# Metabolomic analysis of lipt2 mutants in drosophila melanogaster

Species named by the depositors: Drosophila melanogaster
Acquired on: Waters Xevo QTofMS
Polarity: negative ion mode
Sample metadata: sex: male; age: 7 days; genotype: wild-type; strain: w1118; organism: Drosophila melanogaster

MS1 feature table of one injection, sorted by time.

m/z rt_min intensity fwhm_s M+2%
78.959 5.74 3.8e1 5 -
303.953 5.74 2.0e1 10 -
606.075 5.82 3.4e2 4 7
142.977 5.84 1.6e1 8 -
604.068 5.88 1.6e1 6 -
112.986 5.95 3.5e1 43 -
142.974 6.24 2.6e1 24 -
240.969 6.29 1.5e1 3 -
191.022 6.41 1.7e1 8 -
202.987 6.51 4.5e1 59 -
142.976 6.58 2.2e1 11 -
202.987 6.80 3.8e1 4 -
112.983 6.80 3.3e1 7 -
217.001 6.83 1.2e2 6 -
127.001 6.89 7.9e1 95 -
202.986 6.90 4.0e1 6 -
129.091 6.90 1.8e1 14 -
156.991 7.07 7.3e1 177 -
154.083 7.14 1.7e1 4 -
202.986 7.20 4.3e1 18 -
142.019 7.37 1.9e1 16 -
217.003 7.38 1.3e2 182 -
119.034 7.51 3.9e1 105 -
111.079 7.53 1.6e1 13 -
464.092 7.57 2.3e1 6 -
112.985 7.63 3.7e1 140 -
240.974 7.63 1.6e1 8 -
202.985 7.68 4.4e1 8 -
240.969 7.68 1.8e1 9 -
112.987 7.70 3.1e1 8 -
202.989 7.77 4.7e1 22 -
142.972 7.80 2.7e1 8 -
111.081 7.80 1.8e1 10 -
173.080 7.84 2.2e1 6 -
155.070 7.86 5.7e1 29 -
244.158 7.92 2.6e1 11 -
142.976 7.98 2.6e1 17 -
111.079 8.00 1.5e1 4 -
144.064 8.08 1.7e1 6 -
142.021 8.11 2.4e1 16 -
119.035 8.12 3.4e1 44 -
144.069 8.14 1.5e1 8 -
264.952 8.17 2.8e1 6 -
482.973 8.20 1.5e1 5 -
157.086 8.22 8.6e1 17 -
156.990 8.22 7.6e1 66 -
202.986 8.22 3.9e1 15 -
127.001 8.27 8.9e1 103 -
170.081 8.36 2.1e1 10 -
238.890 8.37 1.3e2 5 -
482.962 8.40 8.8e1 11 -
521.984 8.48 1.5e2 4 -
506.972 8.49 1.8e1 8 -
202.987 8.61 4.4e1 21 -
119.033 8.66 4.3e1 5 -
112.985 8.74 3.2e1 15 -
141.016 8.76 2.6e2 186 -
527.972 8.82 1.7e2 14 -
313.213 8.83 6.5e1 4 -
78.959 8.83 1.6e1 6 -
506.382 8.84 2.3e2 6 -
505.988 8.85 4.7e3 8 4
426.022 8.85 1.4e2 8 -
191.019 8.85 5.1e1 11 -
603.959 8.85 4.7e1 13 -
528.975 8.85 3.6e1 7 -
524.957 8.87 4.0e1 8 -
543.945 8.90 8.3e1 13 -
618.924 8.97 2.4e1 13 -
119.032 8.98 3.2e1 7 -
532.438 8.99 1.8e1 3 -
202.989 9.01 2.1e1 7 -
203.126 9.03 1.0e2 4 -
744.079 9.04 7.3e1 4 -
142.020 9.13 1.8e1 24 -
112.985 9.17 3.1e1 7 -
119.034 9.27 4.3e1 41 -
142.977 9.32 2.8e1 18 -
170.081 9.38 1.9e1 6 -
709.759 9.52 4.6e1 6 -
283.094 9.53 2.2e1 7 -
142.021 9.54 1.6e1 8 -
135.043 9.55 3.6e1 8 -
156.987 9.60 7.4e1 6 -
142.017 9.65 1.5e1 8 -
202.987 9.68 4.3e1 10 -
187.098 9.68 2.0e1 4 -
142.022 9.71 1.9e1 6 -
142.977 9.73 2.4e1 13 -
209.083 9.75 4.5e1 5 -
217.003 9.83 1.3e2 90 -
202.988 9.95 4.5e1 73 -
142.018 10.08 1.9e1 4 -
313.210 10.08 1.8e1 4 -
142.975 10.12 2.6e1 26 -
142.023 10.16 1.7e1 6 -
142.971 10.18 2.1e1 7 -
882.949 10.30 1.7e1 3 -
186.115 10.47 2.4e1 7 -
171.100 10.52 2.9e1 5 -
142.975 10.60 2.7e1 27 -
766.112 10.67 6.1e1 6 -
217.003 10.70 1.1e2 72 -
142.971 10.77 2.7e1 7 -
112.985 10.91 5.0e1 129 -
142.019 10.91 2.4e1 48 -
168.989 10.95 8.0e1 7 -
212.976 10.95 7.2e1 7 -
212.979 10.96 6.1e1 6 -
142.973 10.96 3.2e1 11 -
168.991 11.09 2.2e1 8 -
383.295 11.19 2.1e1 7 -
119.034 11.20 4.3e1 111 -
887.415 11.29 7.3e1 6 -
887.400 11.30 6.1e1 6 -
202.983 11.33 2.7e1 10 -
159.102 11.34 2.5e2 5 -
142.978 11.38 3.4e1 4 -
142.976 11.47 2.6e1 13 -
202.991 11.51 2.1e1 10 -
229.145 11.57 3.9e1 5 -
142.021 11.57 2.5e1 15 -
142.974 11.68 2.7e1 6 -
153.053 11.82 1.9e1 7 -
822.141 11.82 1.7e1 6 -
274.169 11.84 3.0e1 5 -
156.101 11.84 2.3e1 5 -
142.019 11.86 2.8e1 19 -
142.976 11.89 2.7e1 7 -
202.986 11.90 2.2e1 21 -
209.164 12.01 1.7e1 4 -
89.022 12.03 1.7e1 22 -
142.021 12.11 2.9e1 4 -
402.152 12.25 1.8e1 5 -
415.160 12.26 8.7e1 5 -
416.173 12.26 1.9e1 4 -
391.120 12.26 1.8e1 4 -
142.975 12.33 3.6e1 31 -
129.092 12.49 1.9e1 6 -
119.035 12.50 5.1e1 46 -
142.019 12.61 2.5e1 22 -
119.033 12.62 4.5e1 6 -
226.143 12.68 1.0e2 4 -
156.100 12.68 2.3e1 4 -
273.048 12.69 5.2e1 4 -
73.029 12.69 4.8e1 4 -
216.999 12.71 2.4e1 7 -
274.167 12.71 1.8e1 4 -
200.126 12.76 3.6e1 4 -
435.103 12.78 7.1e1 4 -
142.975 12.83 3.8e1 13 -
266.993 12.91 1.9e1 6 -
475.206 12.95 2.0e1 4 -
156.990 12.96 9.6e1 305 -
383.166 12.97 2.3e1 5 -
185.118 12.98 1.1e2 6 -
142.974 13.04 3.6e1 24 -
128.962 13.09 1.9e1 6 -
267.099 13.11 1.1e2 4 -
182.988 13.11 2.2e1 15 -
217.000 13.15 1.7e1 10 -
142.021 13.16 2.7e1 9 -
224.163 13.16 1.7e1 4 -
141.094 13.26 2.3e1 7 -
316.910 13.26 2.3e1 4 -
128.958 13.27 2.0e1 6 -
143.107 13.31 9.0e1 3 -
253.142 13.41 3.0e1 4 -
142.021 13.41 2.8e1 22 -
142.978 13.45 3.0e1 9 -
128.962 13.52 1.8e1 12 -
142.974 13.54 2.8e1 11 -
187.133 13.72 1.3e3 3 -
143.107 13.72 1.5e2 3 -
255.122 13.72 4.1e1 4 -
269.139 13.72 2.7e1 4 -
142.973 13.75 2.4e1 8 -
193.086 13.80 9.5e2 4 -
128.959 13.82 1.8e1 12 -
211.134 13.87 3.3e1 5 -
239.060 13.89 1.7e2 3 -
223.029 13.89 3.5e1 3 -
142.019 13.90 3.1e1 34 -
297.046 13.92 2.2e1 4 -
228.166 13.93 1.7e1 4 -
182.990 13.94 3.5e1 14 -
397.307 13.95 3.4e2 4 -
383.292 13.95 3.4e2 6 -
373.264 13.95 2.6e2 4 -
375.262 13.95 8.7e1 4 -
329.235 13.95 6.5e1 6 -
293.174 13.96 1.1e2 4 -
294.173 13.96 2.7e1 4 -
119.034 13.99 5.5e1 118 -
297.219 13.99 5.2e1 4 -
130.945 13.99 3.4e1 9 -
142.974 14.00 2.3e1 8 -
157.122 14.02 4.2e1 3 -
254.175 14.02 2.3e1 4 -
276.160 14.03 1.8e1 3 -
141.016 14.07 4.5e2 267 -
501.070 14.08 2.4e1 3 -
213.149 14.10 5.9e2 4 -
511.099 14.10 2.8e1 4 -
157.123 14.11 2.1e2 3 -
329.233 14.11 5.8e1 4 -
312.234 14.11 1.7e1 4 -
281.137 14.13 1.5e1 5 -
326.198 14.14 8.2e1 4 -
128.959 14.15 1.5e1 6 -
565.077 14.16 4.6e1 4 -
473.218 14.17 1.3e3 3 -
459.202 14.17 5.6e2 3 8
475.225 14.17 1.0e2 3 -
450.172 14.17 3.5e1 4 -
575.108 14.17 3.0e1 7 -
480.313 14.17 2.6e1 3 -
324.187 14.17 2.3e1 4 -
142.976 14.17 1.6e1 6 -
449.163 14.19 1.3e2 4 -
371.242 14.20 1.3e2 4 -
248.980 14.22 1.9e1 6 -
347.186 14.23 4.2e1 4 -
397.110 14.23 2.2e1 4 -
352.212 14.24 8.4e1 4 -
328.212 14.26 3.3e3 4 4
418.977 14.26 1.0e2 3 -
396.197 14.26 5.1e1 5 -
445.206 14.26 2.3e1 4 -
336.232 14.27 1.3e2 5 -
171.138 14.29 2.2e2 6 -
361.205 14.29 1.4e2 4 -
249.148 14.29 1.1e2 5 -
183.141 14.29 4.5e1 6 -
128.951 14.29 2.9e1 9 -
101.933 14.29 2.7e1 4 -
373.268 14.29 2.6e1 6 -
313.079 14.30 1.1e2 3 -
299.234 14.30 5.1e1 4 -
397.303 14.30 4.6e1 7 -
411.326 14.30 1.8e1 4 -
335.213 14.31 7.0e1 4 -
156.989 14.31 3.0e1 11 -
345.241 14.31 1.5e1 5 -
354.228 14.33 1.1e3 4 -
269.212 14.35 4.0e1 7 -
182.988 14.35 3.5e1 40 -
362.245 14.36 1.1e2 4 -
248.974 14.36 1.8e1 14 -
315.255 14.37 1.6e2 2 -
185.154 14.37 4.2e1 5 -
197.152 14.38 3.6e1 5 -
265.147 14.41 3.6e2 3 -
357.251 14.42 8.0e2 4 -
356.242 14.43 2.5e3 5 -
342.228 14.43 3.5e2 4 -
295.229 14.43 1.1e2 5 -
134.898 14.43 2.1e1 4 -
333.218 14.44 9.0e1 4 -
132.945 14.44 3.4e1 12 -
379.248 14.44 1.8e1 4 -
297.243 14.45 1.2e3 3 -
309.175 14.45 2.2e2 3 -
417.286 14.45 5.9e1 2 -
382.259 14.47 7.0e2 3 -
311.168 14.48 2.0e2 3 -
569.272 14.48 1.9e2 4 -
353.200 14.49 2.1e2 3 -
199.169 14.50 3.1e3 3 -
200.175 14.50 4.5e2 3 -
205.159 14.50 3.5e2 3 -
397.226 14.50 1.6e2 3 -
200.859 14.50 5.6e1 6 -
281.176 14.50 4.9e1 3 -
267.158 14.50 4.7e1 6 -
408.275 14.51 9.8e2 3 -
201.858 14.51 1.6e1 4 -
595.289 14.52 2.5e2 4 -
325.186 14.54 2.8e2 4 -
299.260 14.54 5.3e1 7 -
485.269 14.54 3.8e1 5 -
384.274 14.55 4.3e2 3 -
473.346 14.55 3.9e2 3 -
449.304 14.55 3.5e2 3 -
459.332 14.55 3.4e2 3 -
225.186 14.55 1.8e2 3 -
545.275 14.55 9.5e1 3 -
291.198 14.56 2.1e1 6 -
305.214 14.57 7.9e1 4 -
213.185 14.57 5.6e1 7 -
410.291 14.58 4.6e2 3 -
339.200 14.58 2.2e2 4 -
230.870 14.58 4.3e1 13 -
597.307 14.59 1.5e2 5 -
552.338 14.59 2.5e1 7 -
89.026 14.59 2.5e1 5 -
538.321 14.59 2.3e1 3 -
425.260 14.62 9.3e1 4 -
239.202 14.63 2.3e1 4 -
227.201 14.64 1.4e3 4 -
279.227 14.64 3.4e1 4 -
156.994 14.64 2.2e1 15 -
182.985 14.64 2.0e1 4 -
277.216 14.65 3.8e2 4 -
476.279 14.65 1.6e2 4 -
253.217 14.68 1.3e3 3 -
241.218 14.70 2.6e2 4 -
279.232 14.71 4.5e3 4 -
452.278 14.71 3.7e2 4 -
281.245 14.71 1.9e2 4 -
559.475 14.71 1.6e2 2 -
325.238 14.71 6.5e1 3 -
611.505 14.71 2.2e1 3 -
478.295 14.73 1.9e2 4 -
368.263 14.73 9.2e1 4 -
267.232 14.73 8.8e1 4 -
511.473 14.76 6.0e2 2 8
301.239 14.76 2.0e2 4 -
323.222 14.76 1.2e2 4 -
128.948 14.76 7.1e1 9 -
255.232 14.77 1.0e4 4 -
101.934 14.77 1.8e2 4 -
102.934 14.77 5.5e1 14 -
403.269 14.77 2.8e1 6 -
134.894 14.77 1.6e1 5 -
281.248 14.78 3.3e3 4 -
256.239 14.78 8.8e2 4 -
537.489 14.78 1.7e2 3 -
563.505 14.78 8.2e1 4 -
327.258 14.78 7.7e1 4 -
367.237 14.78 1.7e1 4 -
415.305 14.79 2.9e1 5 -
677.385 14.79 2.5e1 4 -
393.272 14.79 1.7e1 6 -
377.269 14.80 4.7e1 6 -
415.311 14.80 3.2e1 6 -
89.026 14.80 2.8e1 6 -
182.988 14.80 2.1e1 13 -
269.248 14.82 3.7e2 3 -
391.289 14.83 7.8e1 10 -
653.388 14.84 5.4e1 2 -
248.976 14.84 4.2e1 9 -
297.238 14.84 2.2e1 6 -
200.857 14.86 8.9e1 8 -
319.243 14.86 5.7e1 2 -
115.919 14.86 1.8e1 4 -
100.933 14.87 1.4e3 5 -
567.537 14.87 7.8e2 3 -
743.599 14.87 1.6e2 5 -
351.251 14.87 1.3e2 6 -
589.520 14.87 1.0e2 3 -
98.939 14.87 7.3e1 6 -
283.263 14.89 9.3e3 4 -
102.932 14.89 5.8e1 6 -
591.278 14.90 7.6e1 6 -
801.536 14.92 5.6e2 3 -
459.330 14.92 4.9e2 3 4
787.525 14.92 3.8e2 3 -
505.331 14.92 1.1e2 6 -
519.349 14.92 9.2e1 4 -
777.497 14.92 5.2e1 4 -
248.974 14.92 3.6e1 6 -
525.421 14.93 6.7e1 2 -
495.308 14.93 5.9e1 7 -
515.384 14.93 1.6e1 2 -
778.473 14.94 2.5e2 3 -
279.235 14.94 7.0e1 6 -
405.306 14.97 2.3e1 14 -
855.506 14.98 1.2e2 3 -
780.489 14.99 2.8e2 4 -
311.296 14.99 2.6e2 3 -
803.558 15.00 4.8e2 3 -
789.541 15.00 4.2e2 3 -
875.489 15.00 1.5e2 3 -
717.471 15.01 1.4e2 6 -
136.894 15.01 2.4e1 8 -
831.509 15.03 2.0e2 3 -
756.488 15.03 5.1e1 4 -
744.501 15.04 1.2e2 3 -
858.531 15.04 1.0e2 4 -
460.330 15.04 3.7e1 6 -
843.430 15.04 2.9e1 3 -
769.507 15.06 2.5e2 4 -
782.504 15.06 1.6e2 4 -
134.895 15.06 5.3e1 8 -
591.283 15.08 3.3e2 3 15
807.508 15.08 1.3e2 3 -
732.487 15.08 3.7e1 4 -
719.492 15.10 1.7e2 2 -
451.353 15.10 2.2e1 3 -
833.525 15.11 2.9e2 4 -
835.534 15.11 5.2e1 4 -
465.336 15.11 2.3e1 3 -
758.502 15.12 1.6e2 3 -
230.869 15.13 3.2e2 13 -
845.432 15.13 9.7e1 3 -
201.859 15.13 9.3e1 11 -
161.913 15.13 9.3e1 11 -
339.329 15.13 6.9e1 3 -
200.858 15.14 3.5e2 11 -
